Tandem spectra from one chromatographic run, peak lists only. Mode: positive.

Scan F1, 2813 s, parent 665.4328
**S (> 20 %)** 541.547 / 609.458 / 647.506
**M (5–20 %)** 591.464
**W (≤ 5 %)** 608.826

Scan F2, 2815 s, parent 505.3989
**S (> 20 %)** 487.366 / 488.573 / 496.266
**M (5–20 %)** 135.139 / 159.051 / 321.298 / 324.349 / 349.366 / 366.222 / 381.469 / 388.215 / 391.330 / 427.084 / 442.216 / 459.319 / 463.461 / 471.328
**W (≤ 5 %)** 193.107

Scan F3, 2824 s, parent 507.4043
**S (> 20 %)** 462.416 / 489.561
**M (5–20 %)** 177.022 / 253.052 / 365.360 / 423.264 / 435.487 / 448.335 / 449.478 / 461.474 / 471.416 / 490.441
**W (≤ 5 %)** 352.262 / 361.060 / 447.270 / 477.250 / 495.413

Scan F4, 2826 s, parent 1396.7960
**S (> 20 %)** 696.366 / 884.603 / 1249.741 / 1250.848
**M (5–20 %)** 885.675 / 1251.756

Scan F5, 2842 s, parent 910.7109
**S (> 20 %)** 283.019 / 284.022
**M (5–20 %)** 133.955 / 203.887 / 285.023 / 377.312 / 614.123 / 628.542 / 650.517
**W (≤ 5 %)** 107.964 / 112.896 / 232.202 / 289.349

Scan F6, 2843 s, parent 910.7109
**S (> 20 %)** 283.038 / 648.567 / 649.569 / 650.640
**M (5–20 %)** 284.057 / 284.954 / 442.310 / 599.923 / 603.128 / 604.269 / 628.641 / 629.851 / 651.685 / 665.622 / 692.505 / 711.604 / 726.662 / 749.600 / 752.507 / 851.083 / 864.777 / 879.585 / 893.761
**W (≤ 5 %)** 597.800 / 647.594 / 762.291 / 836.915

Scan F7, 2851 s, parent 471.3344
**S (> 20 %)** 471.333
**M (5–20 %)** 329.172 / 330.175 / 331.178
**W (≤ 5 %)** 171.004 / 179.210 / 190.021 / 206.871 / 257.737 / 261.980 / 305.992 / 377.133 / 400.241 / 413.383 / 464.330

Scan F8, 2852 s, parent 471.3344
**S (> 20 %)** 271.268 / 330.261 / 453.450

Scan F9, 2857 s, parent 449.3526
**S (> 20 %)** 85.056 / 141.009 / 142.014 / 289.168 / 290.130 / 291.086
**M (5–20 %)** 86.109 / 99.126 / 100.016 / 143.028 / 148.958 / 149.937 / 308.222 / 309.134 / 431.410
**W (≤ 5 %)** 307.177 / 393.060

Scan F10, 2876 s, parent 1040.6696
**S (> 20 %)** 536.532 / 1022.808
**M (5–20 %)** 554.513 / 555.476 / 860.724 / 878.772 / 1021.829
**W (≤ 5 %)** 593.657 / 852.942 / 936.879

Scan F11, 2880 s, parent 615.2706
**S (> 20 %)** 239.217 / 327.342 / 598.195
**M (5–20 %)** 341.105 / 342.034
**W (≤ 5 %)** 596.735

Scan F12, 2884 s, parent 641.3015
**S (> 20 %)** 517.584 / 583.529 / 623.743 / 624.457
**M (5–20 %)** 153.058 / 172.177 / 195.038 / 211.979 / 286.170 / 305.340 / 315.151 / 323.240 / 339.283 / 340.184 / 341.279 / 351.335 / 355.433 / 409.401 / 469.422 / 481.467 / 482.567 / 485.237 / 516.847 / 521.566 / 522.814 / 523.788 / 542.399 / 553.500 / 555.630 / 567.574 / 581.467 / 597.413 / 609.629 / 611.646 / 622.490
**W (≤ 5 %)** 326.358

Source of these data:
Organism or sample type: Homo sapiens
MS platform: LTQ Orbitrap Velos
Run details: time: 3 hours; treatment: MERS-CoV expressing RFP infection; material: Calu-3 2B4 cells; method: lipidomics, positive mode
Title: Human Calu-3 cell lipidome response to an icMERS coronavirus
